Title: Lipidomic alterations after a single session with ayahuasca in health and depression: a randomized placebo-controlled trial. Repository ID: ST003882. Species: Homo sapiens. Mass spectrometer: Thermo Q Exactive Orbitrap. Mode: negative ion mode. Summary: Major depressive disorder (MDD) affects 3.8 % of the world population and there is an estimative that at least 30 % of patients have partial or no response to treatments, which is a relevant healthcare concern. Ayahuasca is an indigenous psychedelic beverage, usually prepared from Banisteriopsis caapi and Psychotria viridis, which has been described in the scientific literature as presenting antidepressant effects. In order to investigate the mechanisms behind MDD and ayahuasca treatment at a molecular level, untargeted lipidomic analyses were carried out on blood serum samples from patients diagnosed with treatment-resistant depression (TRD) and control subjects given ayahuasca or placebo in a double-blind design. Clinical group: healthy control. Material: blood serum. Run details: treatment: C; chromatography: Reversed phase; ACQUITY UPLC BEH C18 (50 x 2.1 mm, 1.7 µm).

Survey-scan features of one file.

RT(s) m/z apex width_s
795 937.896 1.8e5 11
795 519.240 1.8e5 11
796 274.971 3.3e5 17
796 255.049 2.5e5 10
796 257.052 2.3e5 16
796 194.989 3.1e5 12
796 358.946 2.8e5 9
796 742.539 2.4e5 15
796 101.061 2.4e5 6
796 415.197 2.1e5 6
797 169.051 3.2e5 29
797 615.323 3.1e5 10
797 709.021 2.8e5 9
797 401.181 2.8e5 14
797 429.213 2.7e5 7
797 245.139 2.7e5 6
797 417.249 2.5e5 12
797 550.920 2.2e5 8
797 197.963 2.1e5 9
797 489.270 2.0e5 8
797 523.330 1.9e5 7
797 433.244 1.7e5 5
798 198.975 4.0e5 18
798 483.001 3.7e5 17
798 303.040 3.5e5 9
798 402.997 3.4e5 12
798 385.002 3.2e5 20
798 443.045 3.1e5 18
798 286.003 2.9e5 45
798 250.982 2.6e5 11
798 328.885 2.6e5 11
798 522.968 2.1e5 10
798 122.061 2.1e5 17
798 503.286 2.0e5 12
798 242.028 2.0e5 7
798 301.078 3.7e5 27
798 376.954 2.9e5 10
798 418.968 2.4e5 9
798 135.045 2.4e5 6
798 150.056 1.9e5 7
798 276.943 1.7e5 6
799 314.928 3.3e5 11
799 543.283 2.7e5 9
799 260.981 2.3e5 9
799 341.160 1.7e5 6
800 383.014 3.7e5 19
800 199.061 2.7e5 17
800 678.958 2.4e5 13
800 386.983 2.2e5 11
800 489.248 1.9e5 9
800 209.004 3.9e5 14
800 656.961 2.9e5 5
800 506.955 2.4e5 9
800 592.921 2.3e5 3
800 450.000 2.3e5 4
800 148.970 1.9e5 6
801 342.949 3.9e5 12
801 140.972 2.2e5 30
801 196.951 2.0e5 19
802 141.012 4.0e5 6
802 519.031 3.9e5 14
802 213.077 3.7e5 15
802 516.935 3.2e5 14
802 367.997 3.2e5 9
802 208.935 3.0e5 15
802 260.946 2.8e5 4
802 437.027 2.0e5 13
802 756.928 1.8e5 8
802 434.981 1.7e5 5
803 433.019 3.0e5 9
803 418.935 2.9e5 4
803 560.988 2.4e5 17
803 210.932 2.3e5 6
803 125.061 2.3e5 12
803 217.023 2.1e5 25
803 465.016 1.9e5 6
803 623.975 3.0e5 14
803 674.922 2.8e5 11
803 412.896 2.8e5 10
803 462.969 2.8e5 10
804 509.005 3.8e5 14
804 129.976 3.7e5 14
804 205.962 3.5e5 9
804 516.951 2.8e5 10
805 166.051 4.0e5 31
805 580.969 3.8e5 13
805 351.016 3.3e5 14
805 738.958 3.1e5 9
805 256.946 3.0e5 9
805 498.966 3.0e5 11
805 704.007 2.9e5 9
805 276.931 2.5e5 12
805 158.127 2.4e5 15
805 255.123 2.3e5 4
805 378.058 2.1e5 12
806 590.938 3.4e5 14
806 336.967 3.4e5 13
806 510.918 3.0e5 13
806 500.939 2.8e5 9
806 412.950 2.7e5 5
806 428.964 2.7e5 4
806 220.981 2.7e5 17
806 510.967 2.6e5 4
806 206.980 2.4e5 17
806 218.043 2.0e5 8
806 764.974 1.8e5 7
806 361.990 4.0e5 12
806 255.949 3.4e5 11
806 189.007 3.2e5 13
806 750.909 3.1e5 11
806 492.961 3.1e5 17
806 535.955 2.9e5 10
806 188.972 2.7e5 11
806 335.972 1.9e5 6
807 748.919 3.8e5 9
807 221.999 3.7e5 23
807 617.958 3.7e5 11
807 814.944 3.5e5 10
807 542.991 3.3e5 10
807 832.912 3.0e5 10
807 425.040 2.9e5 13
807 785.007 2.9e5 14
807 198.113 2.0e5 17
807 779.993 1.7e5 9
807 385.187 1.6e5 15
808 583.029 4.0e5 4
808 216.986 3.8e5 24
808 352.918 3.7e5 9
808 189.979 3.6e5 15
808 636.975 2.8e5 12
808 503.024 2.7e5 12
808 763.013 2.5e5 9
808 508.937 2.3e5 8
808 570.926 2.3e5 8
808 758.959 2.1e5 4
808 836.939 2.1e5 4
808 139.007 1.7e5 18
808 382.982 1.6e5 11
809 518.965 3.8e5 11
809 601.005 3.6e5 10
809 157.035 2.7e5 20
809 351.951 2.5e5 12
809 194.928 2.5e5 12
809 630.958 1.9e5 17
809 213.016 1.9e5 9
809 315.181 1.6e5 10
809 830.921 3.9e5 10
809 363.007 3.2e5 12
809 301.165 2.0e5 5
809 188.005 1.4e5 7
810 618.977 3.7e5 9
810 594.313 2.8e5 10
810 459.260 2.1e5 14
810 451.211 2.0e5 7
810 330.947 2.0e5 9
810 449.097 1.8e5 17
810 346.996 1.8e5 9
810 213.113 1.7e5 14
811 301.002 2.6e5 15
811 520.997 2.5e5 9
811 421.050 2.0e5 9
811 232.979 1.4e5 4
811 401.181 1.2e5 4
811 536.974 4.0e5 15
811 459.223 2.3e5 9
811 575.953 2.2e5 11
812 773.976 3.3e5 12
812 343.176 2.7e5 3
812 531.317 2.5e5 12
812 409.163 2.5e5 6
812 860.992 1.7e5 14
812 200.950 1.3e5 12
813 467.313 4.0e5 7
813 344.038 3.8e5 16
813 670.574 2.7e5 8
813 417.249 2.6e5 12
813 375.202 2.2e5 11
813 245.103 2.2e5 14
813 359.244 1.7e5 5
813 475.291 1.4e5 9
814 387.202 2.8e5 17
814 552.266 1.8e5 8
814 255.124 1.6e5 8
814 204.993 1.6e5 12
814 377.989 1.5e5 7
814 264.946 3.8e5 23
814 503.286 2.5e5 8
814 519.281 2.2e5 5
814 475.255 2.1e5 12
814 508.239 1.9e5 9
814 473.239 1.6e5 12
814 357.156 1.6e5 7
815 317.197 3.1e5 5
815 220.011 2.4e5 16
815 327.181 1.9e5 7
815 403.234 1.8e5 9
815 245.997 1.5e5 4
815 387.166 1.4e5 12
815 285.207 1.3e5 10
816 209.969 2.4e5 10
816 429.249 2.2e5 5
816 489.271 2.0e5 14
816 301.165 1.8e5 10
816 461.275 1.6e5 8
816 487.254 1.6e5 7
816 545.296 1.2e5 5
816 227.093 1.1e5 10
817 457.281 1.7e5 15
817 375.166 1.5e5 7
817 447.223 1.5e5 6
817 450.198 1.4e5 10
817 230.028 1.2e5 13
817 180.066 9.4e4 4
817 473.276 3.3e5 12
817 415.197 1.9e5 13
817 117.056 1.8e5 16
817 419.265 1.3e5 8
817 127.897 1.3e5 11
817 126.987 8.9e4 7
818 136.863 2.7e5 12
818 218.043 2.1e5 7
818 409.163 2.0e5 4
818 375.239 1.7e5 12
818 457.244 1.5e5 5
818 172.106 1.4e5 19
818 217.048 1.3e5 7
819 315.145 3.2e5 14
819 224.023 1.4e5 9
819 461.239 1.0e5 9
819 130.059 8.7e4 10
819 333.155 2.0e5 16
819 429.213 1.7e5 8
819 514.955 1.3e5 6
819 373.223 1.0e5 4
820 217.085 3.5e5 7
820 491.286 1.7e5 4
820 478.229 1.3e5 6
820 359.207 1.1e5 15
821 141.011 3.9e5 12
821 140.973 1.2e5 15
821 201.102 1.1e5 9
822 247.014 2.2e5 9
822 216.915 3.5e5 8
822 305.160 6.9e4 4
823 125.900 2.3e5 15
823 171.027 1.4e5 9
823 193.087 1.1e5 5
823 116.928 1.0e5 6
823 385.002 9.2e4 5
823 287.113 8.3e4 7
824 174.002 2.8e5 6
824 232.998 9.4e4 7
824 237.992 9.2e4 7
824 197.082 9.0e4 7
825 141.011 3.1e5 10
825 214.153 6.3e4 10
825 358.934 3.5e5 7
825 434.920 3.1e5 5
825 516.922 2.4e5 4
825 141.012 2.1e5 4
825 440.937 1.6e5 5
825 519.279 7.1e4 7
826 178.963 3.2e5 6
826 117.019 2.7e5 7
826 141.062 1.1e5 7
826 269.176 7.9e4 10
826 257.212 6.5e4 4
826 122.025 6.3e4 4
827 178.951 1.9e5 7
827 282.948 1.6e5 5
827 216.909 1.2e5 4
827 103.040 9.6e4 7
827 260.954 8.3e4 5
827 198.113 6.7e4 7
828 147.963 1.2e5 11
828 345.191 7.2e4 4
828 148.970 2.1e5 11
828 311.295 8.8e4 10
828 269.139 7.3e4 9
829 221.800 8.1e4 10
829 412.895 7.9e4 12
830 283.155 7.9e4 12
831 216.989 1.1e5 7
831 211.098 7.6e4 7
831 169.877 6.8e4 7
833 183.066 6.6e4 10
837 299.186 8.5e4 10
